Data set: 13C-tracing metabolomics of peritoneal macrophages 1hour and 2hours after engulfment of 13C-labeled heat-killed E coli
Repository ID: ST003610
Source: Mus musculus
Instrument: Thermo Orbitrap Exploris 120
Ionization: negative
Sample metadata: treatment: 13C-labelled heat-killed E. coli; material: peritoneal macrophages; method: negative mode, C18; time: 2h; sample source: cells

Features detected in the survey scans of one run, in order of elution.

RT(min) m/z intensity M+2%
0.43 174.970 8.5e4 -
0.43 141.017 2.4e5 -
0.43 78.919 3.4e5 -
0.43 134.895 2.0e5 -
0.43 75.009 1.1e5 -
0.44 141.017 2.4e5 -
0.44 160.893 1.7e5 -
0.44 89.024 9.2e4 -
0.46 204.944 7.5e4 -
0.46 143.916 2.1e5 -
0.46 161.894 1.0e5 -
0.46 89.024 7.9e4 -
0.47 141.017 2.4e5 -
0.47 120.032 2.4e5 -
0.47 116.972 9.2e4 -
0.48 127.001 3.4e5 -
0.49 84.991 7.9e4 -
0.50 117.929 8.2e4 -
0.50 134.895 2.0e5 -
0.50 89.024 9.0e4 -
0.51 579.027 1.3e5 -
0.51 78.919 3.7e5 -
0.51 162.893 3.1e5 -
0.51 158.893 1.1e5 -
0.52 318.512 2.3e5 -
0.52 159.894 1.9e5 -
0.52 160.893 1.8e5 -
0.52 342.998 1.3e5 -
0.52 340.796 7.2e4 -
0.52 369.983 6.0e4 -
0.52 216.854 4.9e4 -
0.52 143.916 4.0e5 -
0.52 718.991 7.1e4 -
0.52 446.928 5.6e4 -
0.52 365.988 5.0e4 -
0.52 80.917 4.6e5 -
0.52 78.919 4.2e5 -
0.52 695.013 3.7e5 71
0.52 120.032 2.9e5 7
0.52 172.998 2.7e5 -
0.52 115.004 2.0e5 -
0.52 629.135 1.4e5 -
0.52 275.017 1.3e5 -
0.52 466.952 1.1e5 -
0.52 147.030 1.0e5 -
0.52 368.999 8.1e4 -
0.52 699.005 8.0e4 38
0.52 78.959 7.1e4 -
0.52 716.995 6.7e4 -
0.52 174.937 6.4e4 -
0.52 335.048 6.0e4 -
0.52 468.948 6.0e4 -
0.52 792.981 5.9e4 -
0.52 686.999 5.6e4 -
0.52 320.828 4.9e4 -
0.52 542.938 4.9e4 -
0.53 354.994 1.7e5 -
0.53 98.956 1.6e5 -
0.53 442.970 1.4e5 -
0.53 366.985 1.3e5 -
0.53 152.986 1.3e5 -
0.53 114.933 1.1e5 -
0.53 693.013 1.1e5 -
0.53 179.883 1.0e5 -
0.53 532.996 9.7e4 -
0.53 196.885 9.3e4 -
0.53 402.995 8.3e4 -
0.53 195.860 8.2e4 -
0.53 604.070 7.6e4 -
0.53 613.140 6.9e4 -
0.53 216.909 6.0e4 -
0.53 143.916 3.9e5 -
0.53 341.999 2.7e5 -
0.53 329.030 2.0e5 -
0.53 302.534 1.7e5 -
0.53 68.014 1.6e5 -
0.53 215.937 1.4e5 -
0.53 174.956 1.4e5 -
0.53 343.008 1.3e5 -
0.53 98.025 1.3e5 -
0.53 115.040 1.0e5 -
0.53 164.012 8.9e4 -
0.53 360.971 6.3e4 -
0.53 67.342 5.6e4 -
0.53 692.004 5.4e4 -
0.54 628.056 5.6e4 -
0.54 353.995 5.5e4 -
0.54 588.075 5.4e4 -
0.54 126.965 5.2e5 -
0.54 188.972 3.3e5 -
0.54 117.019 2.8e5 -
0.54 141.017 2.1e5 -
0.54 161.894 1.2e5 -
0.54 607.033 1.1e5 -
0.54 215.067 1.0e5 -
0.54 206.968 7.9e4 -
0.55 268.916 4.2e5 -
0.55 358.948 1.8e5 -
0.55 298.930 1.2e5 -
0.55 327.010 7.8e4 -
0.55 426.022 3.2e5 -
0.55 356.990 2.9e5 -
0.55 284.911 2.2e5 -
0.55 289.033 1.9e5 -
0.55 429.021 1.8e5 -
0.55 328.937 1.0e5 -
0.55 519.052 9.7e4 -
0.55 399.010 9.1e4 -
0.56 266.958 3.9e5 -
0.56 354.984 2.7e5 -
0.56 326.979 1.5e5 -
0.56 446.975 1.3e5 -
0.56 628.070 9.0e4 -
0.56 415.005 8.9e4 -
0.56 461.082 8.9e4 -
0.56 378.981 8.8e4 -
0.56 313.531 7.2e4 -
0.56 489.042 5.4e4 -
0.56 319.566 4.8e4 -
0.56 444.980 3.6e5 -
0.56 233.078 3.6e5 -
0.56 314.905 3.1e5 -
0.56 326.989 2.7e5 -
0.56 251.989 1.9e5 -
0.56 389.051 1.5e5 -
0.56 542.957 1.5e5 -
0.56 364.945 1.1e5 -
0.56 333.059 1.0e5 -
0.56 266.005 1.0e5 -
0.56 204.004 9.3e4 -
0.56 189.989 9.0e4 -
0.56 539.949 8.4e4 -
0.56 442.979 8.1e4 -
0.56 476.958 7.5e4 -
0.56 114.020 7.3e4 -
0.56 442.017 5.5e4 -
0.56 590.091 5.1e4 -
0.56 477.077 4.8e4 -
0.56 216.928 3.8e5 -
0.56 445.053 3.6e5 -
0.56 282.963 3.4e5 -
0.56 244.023 2.8e5 -
0.56 412.882 2.6e5 -
0.56 147.030 2.1e5 -
0.56 111.009 2.1e5 -
0.56 230.007 2.1e5 -
0.56 102.056 1.8e5 -
0.56 154.869 1.6e5 -
0.56 198.918 1.3e5 -
0.56 98.967 1.2e5 -
0.56 390.900 1.0e5 -
0.56 253.050 1.0e5 -
0.56 239.034 7.3e4 -
0.56 149.056 6.4e4 -
0.56 268.870 6.3e4 -
0.56 216.919 5.3e4 -
0.57 237.989 4.4e5 -
0.57 154.928 4.1e5 -
0.57 640.140 3.5e5 -
0.57 171.006 2.9e5 -
0.57 129.019 2.5e5 -
0.57 105.019 2.4e5 -
0.57 98.974 2.2e5 -
0.57 206.870 1.9e5 -
0.57 197.895 1.9e5 -
0.57 88.040 1.8e5 -
0.57 193.035 1.7e5 -
0.57 156.925 1.7e5 -
0.57 80.975 1.7e5 -
0.57 389.060 1.7e5 -
0.57 509.022 1.6e5 -
0.57 85.029 1.4e5 -
0.57 158.925 1.4e5 -
0.57 161.046 1.4e5 -
0.57 199.001 1.3e5 -
0.57 172.830 1.3e5 -
0.57 493.027 1.1e5 -
0.57 179.892 1.1e5 -
0.57 259.971 1.0e5 -
0.57 178.884 9.6e4 -
0.57 357.948 9.4e4 -
0.57 478.087 9.2e4 -
0.57 72.993 8.5e4 -
0.57 110.985 7.6e4 -
0.57 378.012 7.2e4 -
0.57 151.063 7.2e4 -
0.57 667.092 5.5e4 -
0.57 308.978 5.4e4 -
0.57 200.986 5.2e4 -
0.57 208.986 4.9e5 -
0.57 92.928 4.4e5 -
0.57 344.997 4.1e5 -
0.57 218.035 4.1e5 -
0.57 162.842 4.1e5 -
0.57 211.001 3.2e5 -
0.57 267.072 2.9e5 -
0.57 420.996 2.7e5 -
0.57 170.833 2.6e5 -
0.57 212.023 2.3e5 -
0.57 71.014 2.3e5 -
0.57 158.847 2.0e5 -
0.57 142.999 2.0e5 -
0.57 210.983 1.9e5 -
0.57 113.024 1.8e5 -
0.57 165.837 1.8e5 -
0.57 280.036 1.8e5 -
0.57 460.028 1.8e5 -
0.57 420.022 1.7e5 -
0.57 207.015 1.7e5 -
0.57 111.020 1.4e5 -
0.57 168.836 1.4e5 -
0.57 208.867 1.3e5 -
0.57 180.860 1.3e5 -
0.57 146.867 1.3e5 -
0.57 188.866 1.2e5 -
0.57 99.009 1.1e5 -
0.57 220.033 1.1e5 -
0.57 212.999 1.1e5 -
0.57 379.972 1.0e5 -
0.57 422.954 9.6e4 -
0.57 172.843 9.4e4 -
0.57 377.086 9.4e4 -
0.57 333.042 9.1e4 -
0.57 182.862 8.9e4 -
0.57 151.874 8.9e4 -
0.57 166.975 8.6e4 -
0.57 166.835 8.5e4 -
0.57 178.859 8.4e4 -
0.57 178.943 8.1e4 -
0.57 82.972 7.8e4 -
0.57 290.088 7.8e4 -
0.57 215.869 6.9e4 -
0.57 116.035 6.8e4 -
0.57 175.989 6.3e4 -
0.57 131.035 5.7e4 -
0.57 203.067 5.5e4 -
0.57 182.857 5.5e4 -
0.57 180.900 5.0e4 -
0.58 80.917 5.0e5 -
0.58 242.991 4.6e5 -
0.58 159.965 4.1e5 -
0.58 120.032 3.7e5 -
0.58 124.991 2.9e5 -
0.58 172.989 2.6e5 -
0.58 75.009 2.3e5 -
0.58 170.997 2.1e5 -
0.58 111.009 2.0e5 -
0.58 252.881 2.0e5 -
0.58 348.037 2.0e5 -
0.58 244.988 1.9e5 -
0.58 246.882 1.7e5 -
0.58 250.880 1.6e5 -
0.58 152.002 1.6e5 -
0.58 259.808 1.5e5 -
0.58 249.881 1.4e5 -
0.58 144.870 1.4e5 -
0.58 226.012 1.2e5 -
0.58 254.883 1.0e5 -
0.58 251.881 9.8e4 -
0.58 193.026 9.4e4 -
0.58 248.880 9.1e4 -
0.58 542.994 8.0e4 -
0.58 410.035 7.6e4 -
0.58 103.004 5.9e4 -
0.58 88.004 5.9e4 -
0.58 212.104 5.7e4 -
0.58 138.890 5.4e4 -
0.58 363.048 5.3e4 -
0.58 201.071 4.9e4 -
0.58 126.965 5.3e5 -
0.58 492.070 2.6e5 -
0.58 654.124 2.3e5 -
0.58 426.035 2.3e5 -
0.58 307.074 2.3e5 -
0.58 302.055 1.9e5 -
0.58 404.044 1.7e5 -
0.58 272.089 1.6e5 -
0.58 228.064 1.6e5 -
0.58 93.021 1.6e5 -
0.58 150.889 1.6e5 -
0.58 446.965 1.2e5 -
0.58 66.010 1.2e5 -
0.58 476.074 1.1e5 -
0.58 96.020 7.7e4 -
0.58 177.860 7.1e4 -
0.58 76.519 6.2e4 -
0.59 135.895 4.2e5 -
0.59 189.040 3.6e5 -
0.59 328.058 3.2e5 -
0.59 137.892 1.6e5 -
0.59 171.947 1.4e5 -
0.59 338.066 1.3e5 -
0.59 304.061 1.3e5 -
0.59 406.002 9.9e4 -
0.59 80.002 9.8e4 -
0.59 418.060 2.8e5 -
0.59 191.067 1.4e5 -
0.59 189.004 1.1e5 -
0.59 404.998 7.6e4 -
0.59 239.017 7.4e4 -
0.60 193.816 3.8e5 -
0.60 287.008 2.8e5 -
0.60 214.049 2.5e5 -
0.60 74.025 2.4e5 -
0.60 232.094 1.4e5 -
0.60 382.550 1.4e5 -
0.60 133.992 1.2e5 -
0.60 205.083 1.0e5 -
0.60 152.886 5.4e4 -
0.60 168.914 5.4e4 -
0.60 104.035 3.6e5 -
0.60 131.046 3.3e5 -
0.60 472.055 3.3e5 -
0.60 88.040 2.5e5 -
0.60 79.957 1.6e5 -
0.60 157.863 1.2e5 -
0.60 156.866 9.4e4 -
0.61 125.011 4.8e5 -
0.61 273.000 3.1e5 -
0.61 83.025 2.8e5 -
0.61 125.007 1.6e5 -
0.61 302.101 1.4e5 -
0.61 453.073 1.2e5 -
0.61 242.080 1.1e5 -
0.61 234.976 9.8e4 -
0.61 368.981 8.6e4 -
0.61 125.005 8.0e4 -
0.61 108.013 7.8e4 -
0.61 124.011 7.8e4 -
0.61 202.120 6.7e4 -
0.61 217.048 5.2e5 -
0.61 94.925 4.9e5 -
0.61 295.050 3.5e5 -
0.61 118.051 2.1e5 -
0.61 477.958 1.1e5 -
0.61 369.022 1.1e5 -
0.61 130.051 8.4e4 -
0.61 207.999 8.4e4 -
0.61 109.041 6.5e4 -
0.61 273.998 2.5e5 -
0.61 259.982 2.2e5 -
0.61 327.970 2.1e5 -
0.61 288.014 2.1e5 -
0.61 213.049 1.7e5 -
0.61 304.071 1.3e5 -
0.61 156.028 1.3e5 -
0.61 395.957 8.6e4 -
0.61 142.012 6.5e4 -
0.62 71.014 4.4e5 -
0.62 101.024 3.9e5 -
0.62 341.985 3.1e5 -
0.62 254.926 3.0e5 -
0.62 356.001 2.9e5 -
0.62 119.035 2.9e5 -
0.62 319.095 2.8e5 -
0.62 161.046 2.6e5 -
0.62 320.935 2.3e5 -
0.62 438.004 2.1e5 -
0.62 423.989 2.1e5 -
0.62 498.957 1.8e5 -
0.62 409.973 1.7e5 -
0.62 143.035 1.4e5 -
0.62 566.944 1.4e5 -
0.62 171.028 1.4e5 -
0.62 186.038 1.4e5 -
0.62 370.017 1.3e5 -
0.62 505.991 1.3e5 -
0.62 336.948 1.3e5 -
0.62 260.976 1.3e5 -
0.62 268.960 1.2e5 -
0.62 388.922 1.2e5 -
0.62 491.976 1.1e5 -
0.62 452.020 1.1e5 -
0.62 470.925 1.1e5 -
0.62 151.061 1.0e5 -
0.62 149.046 1.0e5 -
0.62 254.944 1.0e5 -
0.62 184.960 9.7e4 -
0.62 239.077 9.2e4 -
0.62 172.023 8.6e4 -
0.62 552.928 8.5e4 -
0.62 170.944 8.2e4 -
0.62 418.950 8.1e4 -
0.62 232.944 7.5e4 -
0.62 198.976 6.9e4 -
0.62 573.979 5.8e4 -
0.62 310.906 5.4e4 -
0.62 282.976 5.2e4 -
0.62 170.044 5.2e4 -
0.62 412.967 5.2e5 -
0.62 494.970 4.9e5 -
0.62 538.975 4.2e5 -
0.62 605.004 4.1e5 -
0.62 590.989 3.7e5 -
0.62 403.000 3.7e5 -
0.62 348.966 3.5e5 -
0.62 266.963 3.3e5 -
0.62 334.951 3.2e5 -
0.62 252.947 3.2e5 -
0.62 552.991 3.1e5 -
